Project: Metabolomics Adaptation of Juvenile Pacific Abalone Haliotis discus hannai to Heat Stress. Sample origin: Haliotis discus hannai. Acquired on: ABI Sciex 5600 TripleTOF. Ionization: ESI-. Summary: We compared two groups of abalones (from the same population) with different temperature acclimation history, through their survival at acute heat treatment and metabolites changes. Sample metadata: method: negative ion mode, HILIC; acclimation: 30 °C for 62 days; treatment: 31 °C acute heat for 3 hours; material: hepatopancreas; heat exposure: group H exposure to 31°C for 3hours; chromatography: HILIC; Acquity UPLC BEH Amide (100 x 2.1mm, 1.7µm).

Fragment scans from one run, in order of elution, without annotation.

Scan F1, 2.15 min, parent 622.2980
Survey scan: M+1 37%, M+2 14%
m/z 79.958: 4; m/z 80.966: 3; m/z 119.980: 2; m/z 120.987: 2; m/z 137.986: 100
m/z 255.226: 5; m/z 483.279: 21

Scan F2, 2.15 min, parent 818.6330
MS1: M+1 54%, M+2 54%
m/z 61.989: 6; m/z 140.984: 3; m/z 227.194: 3; m/z 253.221: 6; m/z 255.230: 10
m/z 275.188: 3; m/z 279.236: 6; m/z 281.249: 6; m/z 301.229: 3; m/z 303.239: 6
m/z 329.247: 6; m/z 334.009: 3; m/z 417.231: 6; m/z 419.255: 3; m/z 480.330: 3
m/z 483.276: 10; m/z 484.280: 6; m/z 485.276: 3; m/z 506.306: 3; m/z 643.446: 6
m/z 644.458: 6; m/z 671.471: 6; m/z 690.514: 47; m/z 695.286: 3; m/z 697.489: 16
m/z 698.477: 13; m/z 702.520: 3; m/z 712.492: 3; m/z 714.437: 6; m/z 741.542: 6
m/z 742.545: 6; m/z 744.553: 100; m/z 756.542: 21; m/z 764.518: 62; m/z 766.524: 43
m/z 768.525: 21

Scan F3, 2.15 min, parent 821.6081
m/z 42.000: 6; m/z 61.992: 6; m/z 116.927: 6; m/z 122.975: 6; m/z 281.254: 6
m/z 301.214: 12; m/z 336.067: 6; m/z 419.260: 12; m/z 451.253: 6; m/z 483.276: 29
m/z 484.258: 6; m/z 499.248: 6; m/z 671.474: 12; m/z 674.497: 12; m/z 697.463: 12
m/z 698.480: 6; m/z 700.495: 12; m/z 701.484: 12; m/z 729.514: 6; m/z 736.496: 6
m/z 739.462: 6; m/z 741.562: 6; m/z 742.519: 6; m/z 744.553: 29; m/z 746.572: 6
m/z 747.486: 12; m/z 756.530: 6; m/z 758.488: 12; m/z 759.564: 12; m/z 760.474: 6
m/z 761.474: 6; m/z 764.522: 100; m/z 766.536: 17; m/z 768.541: 12; m/z 769.566: 12
m/z 818.517: 12

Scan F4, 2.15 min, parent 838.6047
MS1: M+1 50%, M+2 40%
m/z 301.214: 4; m/z 764.522: 100

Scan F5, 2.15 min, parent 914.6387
m/z 135.042: 2; m/z 255.237: 2; m/z 301.221: 3; m/z 483.269: 3; m/z 764.522: 100
m/z 838.556: 11

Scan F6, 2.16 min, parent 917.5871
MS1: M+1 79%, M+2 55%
m/z 79.960: 3; m/z 80.965: 3; m/z 122.974: 2; m/z 137.986: 100; m/z 433.174: 3
m/z 483.279: 9; m/z 764.526: 3; m/z 766.544: 2; m/z 767.548: 5; m/z 843.561: 2
m/z 914.595: 3

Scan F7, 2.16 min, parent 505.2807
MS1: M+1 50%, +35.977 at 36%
m/z 61.989: 3; m/z 78.961: 3; m/z 94.979: 3; m/z 122.981: 3; m/z 140.987: 3
m/z 152.994: 33; m/z 192.988: 10; m/z 227.033: 41; m/z 245.047: 3; m/z 267.025: 31
m/z 275.204: 3; m/z 277.220: 100; m/z 309.279: 6

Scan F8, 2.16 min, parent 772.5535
m/z 122.972: 5; m/z 140.006: 5; m/z 206.023: 11; m/z 213.197: 5; m/z 227.205: 11
m/z 241.228: 5; m/z 253.216: 5; m/z 255.230: 5; m/z 275.169: 5; m/z 277.224: 11
m/z 279.229: 5; m/z 281.254: 11; m/z 288.083: 5; m/z 289.174: 5; m/z 293.195: 5
m/z 300.278: 5; m/z 301.216: 16; m/z 303.237: 5; m/z 325.210: 54; m/z 451.241: 5
m/z 452.293: 5; m/z 460.272: 5; m/z 464.308: 5; m/z 478.290: 5; m/z 483.282: 27
m/z 484.274: 16; m/z 641.369: 5; m/z 651.423: 5; m/z 652.439: 5; m/z 662.485: 11
m/z 688.485: 100; m/z 698.491: 44; m/z 712.507: 31; m/z 722.517: 44; m/z 762.506: 94
m/z 770.120: 16

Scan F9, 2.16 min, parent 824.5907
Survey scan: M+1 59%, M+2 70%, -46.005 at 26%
m/z 301.216: 14; m/z 329.252: 2; m/z 483.272: 2; m/z 750.516: 100; m/z 764.529: 22
m/z 772.520: 3

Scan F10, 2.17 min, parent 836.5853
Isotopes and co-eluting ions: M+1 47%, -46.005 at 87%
m/z 59.012: 2; m/z 275.202: 4; m/z 277.217: 4; m/z 301.214: 6; m/z 478.290: 2
m/z 483.272: 6; m/z 484.280: 5; m/z 715.429: 4; m/z 716.440: 4; m/z 740.529: 2
m/z 750.516: 19; m/z 761.509: 2; m/z 762.503: 100; m/z 764.514: 3; m/z 774.509: 10
m/z 824.551: 2

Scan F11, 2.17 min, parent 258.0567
m/z 42.000: 3; m/z 79.960: 22; m/z 80.967: 7; m/z 106.983: 7; m/z 124.009: 100
m/z 166.053: 3

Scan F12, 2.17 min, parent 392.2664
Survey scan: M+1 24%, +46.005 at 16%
m/z 59.013: 50; m/z 61.987: 100; m/z 73.026: 21; m/z 78.922: 25; m/z 79.959: 75
m/z 80.969: 25; m/z 83.989: 25; m/z 85.029: 25; m/z 94.981: 25; m/z 122.977: 75
m/z 124.012: 25; m/z 166.066: 25; m/z 168.015: 25; m/z 180.031: 25; m/z 192.027: 25
m/z 214.144: 25; m/z 225.159: 25; m/z 245.095: 25; m/z 256.138: 25; m/z 258.035: 50
m/z 260.055: 21; m/z 262.049: 21; m/z 266.155: 21; m/z 267.020: 21; m/z 268.174: 25
m/z 270.046: 21; m/z 270.161: 21; m/z 272.831: 21; m/z 275.071: 21; m/z 278.184: 21
m/z 279.074: 21; m/z 334.086: 25; m/z 354.215: 50; m/z 356.244: 25; m/z 374.120: 25
m/z 375.217: 25

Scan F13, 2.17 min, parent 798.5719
m/z 61.988: 3; m/z 79.960: 3; m/z 122.977: 19; m/z 241.217: 5; m/z 275.199: 11
m/z 291.199: 3; m/z 301.221: 5; m/z 303.232: 5; m/z 315.232: 3; m/z 392.245: 8
m/z 480.305: 3; m/z 483.275: 3; m/z 485.270: 3; m/z 632.934: 3; m/z 651.398: 5
m/z 655.428: 3; m/z 674.307: 3; m/z 677.452: 8; m/z 678.440: 5; m/z 688.473: 3
m/z 721.512: 3; m/z 722.286: 3; m/z 723.503: 5; m/z 724.493: 100; m/z 736.515: 8
m/z 737.499: 7; m/z 738.511: 41; m/z 739.462: 3; m/z 780.504: 3

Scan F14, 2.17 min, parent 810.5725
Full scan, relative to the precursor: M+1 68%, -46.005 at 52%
m/z 301.219: 9; m/z 736.492: 100

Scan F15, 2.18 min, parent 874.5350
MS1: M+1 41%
m/z 79.958: 3; m/z 94.979: 3; m/z 116.928: 3; m/z 119.975: 3; m/z 122.977: 64
m/z 227.200: 3; m/z 301.214: 9; m/z 483.285: 7; m/z 484.264: 5; m/z 693.464: 3
m/z 724.478: 3; m/z 727.409: 5; m/z 736.496: 100; m/z 738.514: 3; m/z 751.467: 3
m/z 764.529: 10; m/z 778.546: 3; m/z 800.540: 9; m/z 810.543: 14; m/z 814.521: 3
m/z 874.533: 16

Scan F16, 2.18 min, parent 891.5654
m/z 79.958: 3; m/z 122.975: 5; m/z 137.988: 100; m/z 483.275: 4; m/z 741.538: 3
m/z 817.572: 4; m/z 829.538: 3

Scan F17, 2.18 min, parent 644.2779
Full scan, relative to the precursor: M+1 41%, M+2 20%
m/z 122.980: 7; m/z 137.988: 83; m/z 152.998: 13; m/z 173.004: 7; m/z 180.037: 6
m/z 186.127: 6; m/z 192.031: 7; m/z 199.135: 6; m/z 206.019: 6; m/z 218.021: 6
m/z 227.050: 6; m/z 255.239: 26; m/z 258.065: 6; m/z 260.039: 6; m/z 313.990: 7
m/z 363.190: 6; m/z 451.250: 6; m/z 464.242: 6; m/z 479.569: 6; m/z 481.837: 6
m/z 483.278: 100; m/z 483.912: 6; m/z 484.391: 6; m/z 485.097: 6; m/z 485.344: 6
m/z 505.190: 6; m/z 506.179: 6; m/z 527.236: 6; m/z 535.200: 6; m/z 556.315: 7
m/z 559.293: 6; m/z 584.238: 7; m/z 600.326: 7; m/z 608.160: 7; m/z 608.323: 13
m/z 626.280: 7

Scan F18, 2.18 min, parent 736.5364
m/z 59.013: 5; m/z 137.986: 2; m/z 227.205: 24; m/z 253.220: 2; m/z 255.235: 14
m/z 257.232: 3; m/z 275.202: 2; m/z 301.216: 58; m/z 303.234: 3; m/z 434.295: 2
m/z 452.278: 11; m/z 483.288: 4; m/z 500.265: 2; m/z 615.414: 3; m/z 644.237: 4
m/z 662.336: 2; m/z 662.473: 100; m/z 662.879: 2; m/z 673.322: 3; m/z 677.445: 3
m/z 686.406: 2

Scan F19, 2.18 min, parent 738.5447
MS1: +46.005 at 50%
m/z 124.995: 8; m/z 140.012: 8; m/z 227.202: 52; m/z 229.213: 8; m/z 253.218: 8
m/z 255.230: 48; m/z 256.239: 8; m/z 257.235: 8; m/z 259.238: 8; m/z 275.202: 48
m/z 301.216: 43; m/z 302.224: 16; m/z 303.234: 100; m/z 304.221: 4; m/z 313.224: 4
m/z 335.184: 4; m/z 391.229: 38; m/z 403.228: 4; m/z 409.218: 4; m/z 411.165: 4
m/z 434.263: 8; m/z 452.278: 25; m/z 454.276: 4; m/z 480.308: 12; m/z 482.256: 16
m/z 483.269: 16; m/z 591.396: 26; m/z 617.410: 43; m/z 646.415: 8; m/z 662.492: 63
m/z 663.461: 8; m/z 664.482: 43; m/z 676.498: 29; m/z 688.496: 20; m/z 693.479: 8
m/z 736.496: 57

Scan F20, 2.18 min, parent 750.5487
m/z 122.972: 8; m/z 213.181: 8; m/z 220.010: 8; m/z 227.205: 23; m/z 241.210: 8
m/z 255.228: 23; m/z 257.226: 15; m/z 266.011: 8; m/z 269.250: 23; m/z 275.199: 15
m/z 281.252: 8; m/z 297.155: 8; m/z 298.163: 8; m/z 301.219: 38; m/z 302.212: 8
m/z 303.237: 30; m/z 315.194: 15; m/z 329.239: 8; m/z 391.221: 23; m/z 448.285: 8
m/z 452.281: 23; m/z 466.300: 15; m/z 480.265: 8; m/z 483.275: 23; m/z 485.255: 8
m/z 617.431: 15; m/z 629.399: 8; m/z 646.418: 8; m/z 650.412: 8; m/z 662.445: 8
m/z 663.407: 8; m/z 664.497: 15; m/z 668.459: 15; m/z 676.502: 100; m/z 690.496: 23
m/z 738.499: 97

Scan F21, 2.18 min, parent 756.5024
m/z 61.985: 13; m/z 122.974: 25; m/z 137.983: 25; m/z 192.027: 25; m/z 208.062: 13
m/z 227.198: 25; m/z 255.235: 13; m/z 259.077: 13; m/z 266.070: 13; m/z 271.070: 13
m/z 272.019: 13; m/z 273.066: 13; m/z 275.199: 50; m/z 279.236: 25; m/z 281.245: 13
m/z 301.216: 100; m/z 311.173: 13; m/z 452.275: 13; m/z 466.212: 13; m/z 472.227: 13
m/z 481.235: 13; m/z 483.278: 63; m/z 484.277: 13; m/z 599.228: 11; m/z 617.253: 13
m/z 633.220: 13; m/z 637.080: 11; m/z 662.470: 13; m/z 671.441: 13; m/z 674.485: 13
m/z 676.512: 25; m/z 682.439: 25; m/z 696.420: 13; m/z 724.410: 13; m/z 738.430: 13
m/z 750.501: 100

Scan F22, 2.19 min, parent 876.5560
m/z 79.959: 4; m/z 94.982: 2; m/z 96.962: 4; m/z 119.944: 4; m/z 122.975: 100
m/z 123.989: 2; m/z 124.973: 4; m/z 137.984: 8; m/z 138.985: 4; m/z 281.249: 4
m/z 392.058: 2; m/z 392.242: 38; m/z 480.314: 2; m/z 483.272: 8; m/z 484.283: 2
m/z 485.273: 4; m/z 510.285: 2; m/z 671.452: 2; m/z 693.453: 2; m/z 695.460: 6
m/z 697.489: 4; m/z 698.461: 4; m/z 721.425: 2; m/z 726.465: 2; m/z 729.537: 2
m/z 730.440: 2; m/z 738.499: 2; m/z 741.538: 4; m/z 742.545: 2; m/z 744.561: 23
m/z 756.573: 4; m/z 766.559: 6; m/z 780.543: 4; m/z 802.494: 8; m/z 818.569: 8
m/z 824.583: 4

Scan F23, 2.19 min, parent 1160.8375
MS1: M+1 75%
m/z 108.897: 2; m/z 122.977: 8; m/z 151.069: 2; m/z 152.074: 2; m/z 203.991: 2
m/z 227.031: 2; m/z 245.038: 2; m/z 255.230: 2; m/z 268.962: 2; m/z 271.084: 2
m/z 311.165: 2; m/z 347.139: 2; m/z 353.230: 2; m/z 381.065: 5; m/z 392.239: 2
m/z 481.753: 2; m/z 483.269: 100; m/z 484.286: 2; m/z 485.233: 2; m/z 498.256: 2
m/z 617.215: 2; m/z 630.242: 2; m/z 676.330: 2; m/z 677.262: 2; m/z 697.500: 2
m/z 704.778: 2; m/z 708.458: 2; m/z 729.844: 2; m/z 766.516: 2; m/z 772.512: 2
m/z 780.547: 2; m/z 802.526: 2; m/z 814.501: 2; m/z 816.508: 2; m/z 817.468: 2
m/z 876.475: 2

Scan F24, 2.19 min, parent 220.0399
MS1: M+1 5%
m/z 42.000: 5; m/z 59.016: 4; m/z 79.961: 44; m/z 80.967: 100; m/z 94.030: 4
m/z 94.979: 4; m/z 106.979: 7; m/z 112.042: 9; m/z 121.992: 7; m/z 124.007: 44
m/z 133.996: 4; m/z 202.019: 4

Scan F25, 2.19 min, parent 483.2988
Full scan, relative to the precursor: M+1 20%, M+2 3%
m/z 152.996: 6; m/z 255.235: 100

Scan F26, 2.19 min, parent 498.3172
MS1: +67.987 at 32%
m/z 255.233: 100; m/z 483.269: 34

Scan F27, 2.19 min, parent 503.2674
m/z 61.990: 7; m/z 122.977: 10; m/z 152.996: 7; m/z 177.130: 3; m/z 210.043: 7
m/z 227.033: 3; m/z 231.219: 13; m/z 245.038: 3; m/z 269.148: 3; m/z 275.199: 100
m/z 277.217: 3; m/z 302.237: 3; m/z 303.229: 3; m/z 303.998: 3; m/z 305.104: 3
m/z 307.256: 3; m/z 307.963: 3; m/z 310.105: 3; m/z 310.278: 3; m/z 323.034: 3
m/z 325.004: 3; m/z 325.182: 3; m/z 335.158: 3; m/z 354.147: 3; m/z 355.237: 3
m/z 356.921: 3; m/z 372.999: 3; m/z 412.120: 3; m/z 415.110: 3; m/z 415.279: 3
m/z 429.252: 3; m/z 443.223: 3; m/z 454.270: 3; m/z 459.313: 3; m/z 485.233: 3
m/z 498.287: 13

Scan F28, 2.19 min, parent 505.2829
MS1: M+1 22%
m/z 152.996: 28; m/z 192.994: 7; m/z 227.039: 24; m/z 245.038: 7; m/z 267.015: 21
m/z 275.209: 6; m/z 277.217: 100; m/z 279.332: 4

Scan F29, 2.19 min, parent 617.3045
m/z 61.991: 6; m/z 78.958: 23; m/z 122.974: 17; m/z 124.965: 6; m/z 137.983: 11
m/z 152.998: 29; m/z 165.005: 6; m/z 171.004: 23; m/z 183.076: 6; m/z 189.070: 11
m/z 227.031: 11; m/z 227.205: 11; m/z 238.993: 11; m/z 253.015: 11; m/z 257.003: 6
m/z 268.994: 6; m/z 277.009: 6; m/z 277.210: 23; m/z 303.224: 23; m/z 309.279: 6
m/z 313.035: 44; m/z 318.968: 11; m/z 331.034: 6; m/z 363.174: 6; m/z 383.059: 6
m/z 389.192: 6; m/z 395.036: 6; m/z 408.204: 11; m/z 409.221: 11; m/z 457.243: 17
m/z 505.256: 17; m/z 513.187: 76; m/z 541.186: 100; m/z 573.214: 23; m/z 585.172: 11
m/z 599.296: 11

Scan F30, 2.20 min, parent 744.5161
m/z 79.960: 16; m/z 122.974: 16; m/z 137.994: 16; m/z 205.028: 16; m/z 281.247: 47
m/z 292.048: 16; m/z 293.190: 16; m/z 313.020: 16; m/z 325.207: 78; m/z 436.277: 16
m/z 480.299: 16; m/z 483.278: 31; m/z 512.265: 13; m/z 513.175: 16; m/z 514.946: 13
m/z 518.214: 13; m/z 527.236: 13; m/z 531.115: 13; m/z 541.192: 31; m/z 543.205: 13
m/z 548.175: 13; m/z 557.201: 13; m/z 573.193: 31; m/z 580.227: 13; m/z 583.192: 13
m/z 587.289: 13; m/z 599.283: 16; m/z 617.270: 100; m/z 617.375: 16; m/z 617.490: 16
m/z 661.407: 13; m/z 662.347: 13; m/z 664.953: 13; m/z 670.469: 16; m/z 680.950: 16
m/z 694.426: 16
